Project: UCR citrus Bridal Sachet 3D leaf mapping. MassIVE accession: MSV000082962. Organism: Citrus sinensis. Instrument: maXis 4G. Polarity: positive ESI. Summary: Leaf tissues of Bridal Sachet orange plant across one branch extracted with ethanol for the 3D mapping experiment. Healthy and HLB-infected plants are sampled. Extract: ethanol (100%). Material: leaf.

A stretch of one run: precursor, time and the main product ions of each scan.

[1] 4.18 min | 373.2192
110.9733 ... 8%
131.0006 ... 7%
177.0057 ... 11%
249.0219 ... 8%
250.0001 ... 8%
255.1191 ... 11%
269.0237 ... 11%
273.1355 ... 8%
293.1197 ... 8%
297.1056 ... 8%
304.1144 ... 14%
325.1269 ... 14%
350.1518 ... 8%
373.2167 ... 100%

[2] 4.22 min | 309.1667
107.0830 ... 16%
153.1241 ... 13%
170.9961 ... 11%
173.1056 ... 17%
175.1331 ... 11%
197.1167 ... 13%
202.1034 ... 18%
217.8141 ... 15%
223.1304 ... 12%
233.0698 ... 12%
266.2013 ... 10%
270.9897 ... 14%
277.8643 ... 16%
309.1640 ... 100%

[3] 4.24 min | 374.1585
85.0644 ... 29%
131.0077 ... 34%
147.0333 ... 25%
187.0675 ... 23%
189.0049 ... 39%
191.0632 ... 25%
211.0581 ... 35%
235.0914 ... 23%
283.1084 ... 25%
293.0583 ... 25%
293.1339 ... 24%
318.1085 ... 26%
325.1196 ... 100%
333.1247 ... 44%

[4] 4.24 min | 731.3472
149.0573 ... 5%
207.0944 ... 5%
252.0907 ... 5%
269.1768 ... 7%
270.1814 ... 8%
291.0590 ... 6%
365.0980 ... 5%
369.2425 ... 5%
467.3058 ... 5%
471.2353 ... 6%
569.2842 ... 20%
570.2977 ... 15%
609.3569 ... 6%
731.3410 ... 100%

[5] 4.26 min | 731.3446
105.0593 ... 9%
127.0322 ... 10%
157.0680 ... 10%
157.1016 ... 10%
170.1053 ... 9%
191.1819 ... 11%
207.0645 ... 24%
250.0715 ... 10%
381.0800 ... 10%
490.2548 ... 9%
569.2847 ... 12%
652.6671 ... 10%
713.8983 ... 10%
731.3464 ... 100%

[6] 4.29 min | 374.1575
156.0298 ... 15%
177.0032 ... 13%
196.0412 ... 13%
207.0745 ... 11%
217.0357 ... 10%
244.1008 ... 19%
253.0784 ... 9%
269.1029 ... 16%
287.1235 ... 14%
305.1024 ... 14%
318.1153 ... 17%
324.1137 ... 10%
325.1230 ... 100%
374.1608 ... 18%

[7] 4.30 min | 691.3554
127.0348 ... 7%
269.1745 ... 100%
270.1685 ... 8%
349.2374 ... 26%
367.2469 ... 9%
371.1964 ... 7%
374.1591 ... 7%
386.9140 ... 5%
413.2192 ... 8%
431.2260 ... 7%
505.7082 ... 6%
511.2938 ... 12%
512.2859 ... 6%
652.2574 ... 5%

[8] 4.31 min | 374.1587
149.0094 ... 10%
168.0548 ... 10%
244.0958 ... 36%
265.0973 ... 10%
267.0061 ... 10%
269.0957 ... 10%
285.1476 ... 13%
291.1153 ... 10%
293.1299 ... 19%
318.1070 ... 9%
325.1215 ... 86%
333.1127 ... 26%
354.6538 ... 12%
374.1561 ... 100%

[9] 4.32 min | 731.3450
109.0402 ... 8%
195.1422 ... 9%
255.1597 ... 11%
350.2372 ... 7%
360.1706 ... 7%
364.0232 ... 8%
368.8705 ... 9%
383.1233 ... 7%
421.2181 ... 8%
454.6509 ... 9%
569.3049 ... 14%
687.2655 ... 7%
727.3348 ... 10%
731.3401 ... 100%

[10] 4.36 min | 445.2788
209.0723 ... 3%
233.1646 ... 3%
266.7790 ... 2%
302.7856 ... 3%
312.1173 ... 3%
315.1805 ... 3%
330.9221 ... 3%
351.1232 ... 3%
377.1651 ... 3%
379.2085 ... 2%
391.1122 ... 3%
393.1323 ... 4%
443.2598 ... 8%
445.2762 ... 100%

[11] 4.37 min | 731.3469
163.0613 ... 8%
179.0755 ... 7%
181.1417 ... 7%
207.0907 ... 9%
347.0920 ... 13%
420.1512 ... 9%
467.1579 ... 8%
560.8986 ... 7%
569.2930 ... 18%
633.2471 ... 7%
642.2007 ... 7%
666.2337 ... 7%
729.3367 ... 16%
731.3451 ... 100%

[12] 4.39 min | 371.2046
126.0639 ... 10%
220.1052 ... 10%
247.0737 ... 9%
284.1170 ... 11%
286.0742 ... 11%
286.1586 ... 11%
305.1053 ... 10%
318.9991 ... 9%
325.1210 ... 11%
328.0473 ... 13%
341.1314 ... 9%
360.0620 ... 10%
369.2174 ... 11%
371.2071 ... 100%

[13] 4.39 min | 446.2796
153.0616 ... 7%
160.0934 ... 9%
191.0094 ... 8%
207.0507 ... 6%
249.1558 ... 8%
263.0094 ... 7%
295.2262 ... 7%
330.9471 ... 7%
345.1734 ... 7%
346.0562 ... 7%
361.6822 ... 7%
398.1869 ... 9%
444.2584 ... 12%
446.2781 ... 100%

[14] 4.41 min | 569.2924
124.0826 ... 15%
128.0707 ... 11%
252.0399 ... 11%
267.2116 ... 12%
270.1072 ... 12%
299.1167 ... 11%
334.2491 ... 12%
431.9450 ... 10%
526.2665 ... 11%
526.5043 ... 14%
527.5101 ... 12%
567.2479 ... 29%
567.2771 ... 35%
569.2865 ... 100%

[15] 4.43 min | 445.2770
117.0892 ... 3%
193.1198 ... 3%
219.0549 ... 3%
242.0724 ... 3%
243.1080 ... 4%
314.1412 ... 3%
342.0652 ... 4%
362.6583 ... 4%
371.1417 ... 4%
375.2314 ... 4%
397.0932 ... 4%
425.2919 ... 4%
426.3205 ... 5%
445.2768 ... 100%

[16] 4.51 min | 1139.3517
395.1090 ... 100%
396.1130 ... 14%
397.1182 ... 3%
767.2280 ... 23%
768.2311 ... 10%
769.2399 ... 4%

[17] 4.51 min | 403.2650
188.0733 ... 3%
201.0418 ... 2%
258.1188 ... 2%
270.9745 ... 2%
294.0757 ... 3%
301.0865 ... 3%
310.1562 ... 2%
330.0979 ... 2%
330.1352 ... 3%
356.0069 ... 2%
369.7945 ... 3%
401.2044 ... 2%
401.2444 ... 10%
403.2645 ... 100%

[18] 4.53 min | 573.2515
97.0275 ... 5%
100.0493 ... 5%
233.0936 ... 6%
239.0636 ... 5%
266.1006 ... 5%
343.1332 ... 7%
381.8354 ... 7%
384.1611 ... 6%
501.2310 ... 6%
506.1894 ... 7%
526.5032 ... 7%
570.8052 ... 6%
571.3013 ... 5%
573.2488 ... 100%

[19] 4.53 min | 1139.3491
365.0504 ... 5%
395.1084 ... 100%
396.1162 ... 15%
767.2318 ... 16%
768.2371 ... 8%
769.2238 ... 3%

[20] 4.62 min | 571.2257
117.0697 ... 11%
127.0397 ... 4%
147.0211 ... 3%
147.0552 ... 6%
159.1160 ... 17%
177.1219 ... 6%
178.1275 ... 3%
323.1724 ... 20%
324.1713 ... 5%
389.1512 ... 3%
526.5062 ... 3%
568.3000 ... 3%
569.2897 ... 33%
571.2274 ... 100%

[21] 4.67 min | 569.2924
189.0873 ... 5%
191.0663 ... 5%
323.1772 ... 8%
395.1871 ... 5%
439.0636 ... 5%
442.1068 ... 5%
448.3063 ... 8%
449.8566 ... 6%
454.0702 ... 6%
489.2767 ... 5%
532.0045 ... 4%
567.2911 ... 10%
567.7244 ... 4%
569.2932 ... 100%

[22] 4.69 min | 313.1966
113.1331 ... 9%
149.0765 ... 8%
159.1361 ... 10%
171.0515 ... 7%
182.1173 ... 9%
183.1007 ... 9%
184.1017 ... 7%
237.1142 ... 13%
254.1640 ... 10%
263.0792 ... 13%
263.1020 ... 15%
280.0497 ... 11%
306.9330 ... 7%
313.1970 ... 100%

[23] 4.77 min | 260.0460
186.0278 ... 28%
187.0259 ... 12%
195.0351 ... 19%
207.0330 ... 9%
208.0355 ... 11%
209.0076 ... 15%
223.0608 ... 32%
224.0629 ... 49%
225.0421 ... 100%
226.0412 ... 50%
227.0358 ... 39%
228.0463 ... 8%
243.0023 ... 11%
260.0459 ... 34%

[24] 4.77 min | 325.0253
186.9942 ... 14%
228.0310 ... 12%
244.9788 ... 14%
277.1252 ... 13%
279.0165 ... 17%
297.0298 ... 63%
299.0193 ... 29%
301.0245 ... 13%
303.0509 ... 23%
304.0401 ... 12%
315.0423 ... 100%
316.0512 ... 13%
317.0223 ... 24%
325.0273 ... 54%

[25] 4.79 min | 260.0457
114.9487 ... 10%
158.0198 ... 14%
169.0369 ... 11%
186.0265 ... 41%
195.0325 ... 29%
207.0308 ... 16%
209.0306 ... 12%
223.0607 ... 67%
224.0629 ... 100%
225.0435 ... 80%
226.0142 ... 10%
226.0442 ... 44%
227.0403 ... 20%
260.0460 ... 83%

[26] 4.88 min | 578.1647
229.1381 ... 11%
299.0368 ... 17%
343.0733 ... 7%
349.2368 ... 7%
351.2452 ... 15%
365.7068 ... 7%
370.0760 ... 7%
371.0578 ... 25%
371.4547 ... 7%
380.0669 ... 7%
386.0835 ... 37%
387.0833 ... 7%
395.1201 ... 8%
578.1622 ... 100%

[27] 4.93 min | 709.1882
109.0722 ... 7%
119.0892 ... 6%
250.9274 ... 6%
259.2076 ... 6%
281.1730 ... 7%
351.2468 ... 12%
365.0997 ... 100%
366.1043 ... 12%
367.0796 ... 56%
368.0855 ... 18%
395.1054 ... 7%
560.0668 ... 8%
577.1683 ... 6%
707.3936 ... 9%

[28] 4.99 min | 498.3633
101.0777 ... 12%
115.0731 ... 41%
117.0878 ... 32%
175.1292 ... 17%
229.1444 ... 11%
233.1698 ... 35%
274.1204 ... 11%
309.1537 ... 10%
345.1122 ... 11%
350.8779 ... 11%
450.1742 ... 12%
483.3428 ... 10%
495.2960 ... 11%
498.3598 ... 100%

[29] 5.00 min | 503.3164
203.1798 ... 3%
248.1078 ... 4%
265.0693 ... 4%
282.0413 ... 3%
295.1691 ... 3%
320.9899 ... 3%
347.0033 ... 3%
352.1127 ... 3%
360.1575 ... 3%
384.1675 ... 3%
391.8275 ... 4%
478.6564 ... 3%
501.2560 ... 3%
503.3177 ... 100%

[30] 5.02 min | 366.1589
114.9688 ... 8%
181.1223 ... 11%
219.0480 ... 18%
220.1392 ... 12%
237.0300 ... 10%
275.1216 ... 10%
277.2210 ... 15%
321.0504 ... 14%
325.0284 ... 9%
333.1667 ... 10%
339.0563 ... 11%
349.2263 ... 9%
357.1530 ... 100%
358.1681 ... 13%

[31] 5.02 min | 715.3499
221.1475 ... 7%
269.0011 ... 7%
341.0975 ... 8%
384.1642 ... 6%
421.1392 ... 9%
453.2845 ... 7%
493.1523 ... 9%
553.2963 ... 14%
565.2792 ... 7%
618.7725 ... 6%
679.7211 ... 8%
713.3076 ... 8%
713.4490 ... 7%
715.3492 ... 100%

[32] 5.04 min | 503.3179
103.0375 ... 8%
177.1453 ... 11%
193.9620 ... 9%
217.0722 ... 8%
299.1160 ... 13%
299.9769 ... 9%
363.0608 ... 9%
376.9540 ... 8%
416.1685 ... 9%
424.1782 ... 9%
483.2610 ... 9%
487.2736 ... 7%
488.7135 ... 9%
503.3134 ... 100%

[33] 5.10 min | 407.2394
177.0613 ... 9%
183.0928 ... 11%
186.1109 ... 8%
230.9529 ... 11%
238.9850 ... 8%
243.0910 ... 7%
245.0772 ... 11%
299.0543 ... 8%
333.0181 ... 19%
371.0635 ... 9%
385.3373 ... 10%
405.1358 ... 8%
405.2559 ... 9%
407.2381 ... 100%

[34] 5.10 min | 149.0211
108.0396 ... 7%
121.0098 ... 4%
121.0272 ... 23%
149.0222 ... 100%

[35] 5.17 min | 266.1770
138.0577 ... 11%
139.0705 ... 9%
151.9762 ... 11%
153.0704 ... 15%
164.1167 ... 9%
170.1018 ... 12%
193.1150 ... 20%
202.1198 ... 100%
205.9589 ... 8%
209.1657 ... 13%
214.0221 ... 13%
237.0659 ... 8%
239.1099 ... 9%
266.1797 ... 39%

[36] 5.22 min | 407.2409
128.9512 ... 11%
157.0089 ... 12%
225.1767 ... 12%
226.0444 ... 10%
234.0695 ... 10%
241.0755 ... 13%
264.1583 ... 12%
278.1362 ... 14%
297.0247 ... 10%
375.0984 ... 14%
381.0297 ... 11%
405.1445 ... 18%
405.2657 ... 11%
407.2395 ... 100%

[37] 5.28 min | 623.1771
215.0865 ... 10%
392.0730 ... 17%
396.2515 ... 10%
400.0814 ... 25%
401.0688 ... 100%
402.0667 ... 12%
402.3210 ... 13%
407.0828 ... 12%
408.0724 ... 11%
416.0864 ... 39%
418.8497 ... 10%
425.1228 ... 12%
426.1205 ... 16%
623.1762 ... 77%

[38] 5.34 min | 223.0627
149.0243 ... 100%
150.0312 ... 34%
170.0390 ... 56%
171.0756 ... 37%
176.9741 ... 27%
177.0499 ... 71%
194.9118 ... 32%
207.0245 ... 32%
209.0075 ... 50%
209.1442 ... 66%
216.9741 ... 35%
217.0684 ... 24%
223.0610 ... 84%

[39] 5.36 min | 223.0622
149.0135 ... 13%
149.0220 ... 18%
167.9603 ... 28%
177.0450 ... 28%
192.1068 ... 18%
195.0072 ... 17%
198.9697 ... 21%
207.0315 ... 39%
209.0177 ... 39%
211.0717 ... 37%
212.0064 ... 21%
223.0634 ... 100%

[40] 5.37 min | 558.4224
117.0898 ... 57%
175.1341 ... 62%
209.1124 ... 14%
229.1024 ... 16%
231.1589 ... 14%
233.1740 ... 50%
291.2149 ... 13%
402.0676 ... 16%
417.4865 ... 19%
457.2436 ... 14%
483.3608 ... 14%
541.3904 ... 90%
542.4007 ... 28%
558.4148 ... 100%

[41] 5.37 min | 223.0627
119.0492 ... 22%
149.0200 ... 34%
167.0268 ... 30%
177.0538 ... 18%
180.9824 ... 12%
198.9836 ... 13%
207.0293 ... 36%
209.0070 ... 25%
209.0361 ... 18%
213.0221 ... 35%
223.0620 ... 100%

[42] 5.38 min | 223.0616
112.0251 ... 22%
149.0246 ... 15%
149.0596 ... 10%
150.0260 ... 12%
163.0682 ... 10%
166.1320 ... 13%
168.9757 ... 12%
170.9600 ... 12%
177.0584 ... 30%
184.9849 ... 10%
190.0523 ... 20%
207.0479 ... 15%
209.0111 ... 29%
223.0638 ... 100%

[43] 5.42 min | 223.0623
86.9862 ... 83%
121.0271 ... 83%
135.0395 ... 96%
190.9995 ... 61%
196.9764 ... 78%
206.9727 ... 96%
209.0151 ... 70%
209.9966 ... 78%
210.0181 ... 100%

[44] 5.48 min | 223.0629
110.1037 ... 27%
119.9559 ... 35%
132.9414 ... 17%
149.0087 ... 62%
194.9921 ... 18%
200.9549 ... 24%
207.0345 ... 39%
207.1007 ... 20%
208.0335 ... 31%
209.0110 ... 100%

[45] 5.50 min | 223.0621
84.9523 ... 46%
105.0335 ... 50%
149.0246 ... 56%
156.9783 ... 42%
192.0016 ... 35%
194.0399 ... 46%
195.1185 ... 62%
198.9534 ... 38%
207.0324 ... 56%
207.9921 ... 46%
209.0142 ... 100%
209.0403 ... 75%
214.0188 ... 50%
214.9818 ... 54%

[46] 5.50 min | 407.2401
115.0745 ... 3%
184.9410 ... 4%
205.1418 ... 4%
216.1230 ... 3%
248.0883 ... 3%
315.0575 ... 7%
335.0059 ... 5%
343.9305 ... 5%
344.0366 ... 4%
375.0852 ... 5%
403.3701 ... 4%
405.2281 ... 5%
405.2575 ... 7%
407.2404 ... 100%

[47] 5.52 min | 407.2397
119.0895 ... 9%
175.1087 ... 7%
185.0637 ... 13%
235.1234 ... 8%
253.0672 ... 10%
261.0985 ... 7%
313.1414 ... 7%
315.7217 ... 13%
347.0167 ... 8%
368.1345 ... 7%
405.1194 ... 11%
405.1445 ... 8%
405.2688 ... 12%
407.2373 ... 100%

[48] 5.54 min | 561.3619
158.1071 ... 5%
223.2159 ... 5%
233.1677 ... 6%
261.0884 ... 6%
320.9865 ... 5%
365.0623 ... 4%
430.1726 ... 4%
455.1451 ... 4%
473.0020 ... 5%
505.0826 ... 7%
521.1650 ... 5%
532.8863 ... 6%
559.3389 ... 15%
561.3607 ... 100%

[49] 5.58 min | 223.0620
107.0313 ... 53%
121.1007 ... 41%
124.9268 ... 43%
177.0690 ... 39%
191.9990 ... 35%
199.1022 ... 100%
200.9729 ... 45%
202.9934 ... 39%
209.0159 ... 71%

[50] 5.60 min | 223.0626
118.9409 ... 61%
121.0339 ... 41%
130.9990 ... 52%
159.9693 ... 61%
187.1095 ... 45%
191.0002 ... 57%
195.0112 ... 48%
198.1379 ... 70%
205.1194 ... 59%
207.0351 ... 34%
208.0361 ... 66%
209.0110 ... 55%
211.0004 ... 50%
223.0621 ... 100%

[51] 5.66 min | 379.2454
221.0826 ... 1%
225.0879 ... 2%
251.0993 ... 2%
280.0898 ... 1%
283.1190 ... 2%
329.0403 ... 2%
330.8880 ... 2%
359.1092 ... 4%
359.1511 ... 2%
373.8064 ... 1%
376.7028 ... 2%
377.1160 ... 2%
377.1614 ... 5%
379.2442 ... 100%

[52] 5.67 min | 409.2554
87.0457 ... 16%
117.0919 ... 7%
119.0456 ... 9%
186.9946 ... 7%
217.0673 ... 8%
237.0372 ... 11%
281.0202 ... 19%
350.1017 ... 9%
354.0867 ... 12%
385.1129 ... 7%
386.0721 ... 7%
395.0890 ... 11%
407.1647 ... 10%
409.2541 ... 100%

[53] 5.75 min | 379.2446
167.0553 ... 6%
195.0171 ... 6%
220.9348 ... 6%
228.9563 ... 7%
245.1252 ... 6%
265.0680 ... 7%
285.1198 ... 5%
305.0101 ... 4%
315.0762 ... 7%
322.0492 ... 5%
349.1649 ... 5%
373.1354 ... 7%
376.2133 ... 6%
379.2474 ... 100%

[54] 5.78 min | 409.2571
85.0612 ... 9%
120.9854 ... 7%
145.0274 ... 7%
175.1353 ... 10%
208.1453 ... 10%
246.1313 ... 7%
273.1471 ... 7%
295.1403 ... 8%
319.1932 ... 10%
321.1864 ... 9%
333.1213 ... 13%
380.1022 ... 10%
407.2119 ... 11%
409.2549 ... 100%

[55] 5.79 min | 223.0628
130.9996 ... 26%
149.0023 ... 41%
149.0206 ... 31%
151.9769 ... 55%
164.9828 ... 31%
177.0385 ... 54%
177.1066 ... 34%
201.0507 ... 32%
223.0608 ... 100%

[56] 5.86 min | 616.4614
117.0895 ... 64%
118.0901 ... 14%
175.1304 ... 20%
233.1737 ... 67%
291.2150 ... 25%
348.8155 ... 14%
360.9247 ... 15%
361.0781 ... 16%
397.6599 ... 16%
479.5861 ... 14%
545.2993 ... 15%
599.4272 ... 32%
600.4465 ... 33%
616.4704 ... 100%

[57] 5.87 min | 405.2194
147.1155 ... 7%
181.0554 ... 4%
238.1547 ... 6%
252.0966 ... 5%
270.1772 ... 5%
275.1284 ... 5%
281.0610 ... 6%
299.1079 ... 5%
315.0446 ... 8%
342.9235 ... 6%
349.1690 ... 7%
352.2235 ... 4%
386.7089 ... 7%
405.2210 ... 100%

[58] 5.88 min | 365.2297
107.0845 ... 75%
125.0933 ... 75%
150.9723 ... 61%
165.0886 ... 69%
169.1201 ... 67%
190.1207 ... 67%
223.0923 ... 58%
232.0938 ... 69%
238.9130 ... 81%
253.1525 ... 100%
291.1836 ... 86%
293.0161 ... 58%
319.1357 ... 67%
363.1560 ... 61%

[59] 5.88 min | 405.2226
110.0328 ... 72%
171.0116 ... 70%
177.1158 ... 62%
217.1807 ... 70%
246.9052 ... 72%
278.7509 ... 100%
283.0846 ... 55%
363.2155 ... 60%
365.1616 ... 62%
382.1604 ... 60%
387.2638 ... 58%
389.2982 ... 88%
403.1308 ... 100%
403.1751 ... 60%

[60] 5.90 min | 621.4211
177.1018 ... 9%
209.1155 ... 7%
229.1508 ... 10%
323.1458 ... 31%
325.1311 ... 6%
339.0682 ... 11%
378.2023 ... 7%
412.8397 ... 7%
420.0284 ... 7%
448.8976 ... 6%
557.7881 ... 7%
601.3466 ... 5%
605.3825 ... 8%
621.4186 ... 100%
